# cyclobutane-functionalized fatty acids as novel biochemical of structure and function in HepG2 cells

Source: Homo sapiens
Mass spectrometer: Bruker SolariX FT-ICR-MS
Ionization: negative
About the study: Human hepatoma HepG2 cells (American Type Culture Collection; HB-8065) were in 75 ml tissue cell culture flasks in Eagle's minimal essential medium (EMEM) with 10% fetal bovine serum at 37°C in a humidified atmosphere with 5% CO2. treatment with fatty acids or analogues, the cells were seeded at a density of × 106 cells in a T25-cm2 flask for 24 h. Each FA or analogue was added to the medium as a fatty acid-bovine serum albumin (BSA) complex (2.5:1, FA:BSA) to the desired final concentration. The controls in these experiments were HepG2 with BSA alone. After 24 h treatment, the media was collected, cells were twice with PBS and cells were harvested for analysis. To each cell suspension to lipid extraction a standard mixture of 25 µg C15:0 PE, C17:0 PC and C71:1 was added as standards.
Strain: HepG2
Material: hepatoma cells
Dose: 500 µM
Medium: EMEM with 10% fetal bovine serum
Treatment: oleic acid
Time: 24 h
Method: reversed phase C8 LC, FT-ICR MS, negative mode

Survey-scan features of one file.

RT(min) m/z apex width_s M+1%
0.45 670.074 1.5e5 62 -
0.69 826.088 1.4e5 35 -
11.44 827.085 1.5e5 24 -
11.53 459.197 1.4e5 27 -
12.17 804.557 1.5e5 22 -
12.63 431.179 2.0e5 9 -
12.68 499.164 1.7e5 13 -
14.05 265.146 1.4e5 8 -
14.80 671.069 1.3e5 15 -
15.98 832.574 1.4e5 30 -
16.02 832.590 1.7e5 43 -
16.17 806.557 2.3e5 13 -
16.20 832.575 3.0e5 8 -
16.20 833.592 2.2e5 11 -
16.20 804.537 1.5e5 18 -
16.21 830.593 1.5e5 8 -
16.23 325.182 1.6e5 8 -
16.23 804.577 1.5e5 16 -
16.24 500.272 1.9e5 8 -
16.24 775.579 1.4e5 27 -
16.29 219.175 4.8e5 6 16
16.33 806.574 7.3e5 14 56
16.35 830.571 2.0e6 21 50
16.35 832.590 3.1e5 21 -
17.01 775.580 1.4e5 43 -
17.14 806.556 1.7e5 20 -
17.20 832.591 2.0e5 26 -
17.26 833.592 1.4e5 73 -
17.35 830.592 1.4e5 39 -
17.36 804.577 1.3e5 19 -
17.42 806.556 1.8e5 24 -
17.45 832.575 2.3e5 56 -
17.56 452.273 2.3e5 9 -
17.59 804.537 1.4e5 63 -
17.60 830.550 1.5e5 69 -
17.95 478.288 9.0e5 12 22
18.21 833.591 1.6e5 16 -
18.60 833.592 1.5e5 27 -
18.69 832.591 2.2e5 5 -
18.77 806.557 2.7e5 30 -
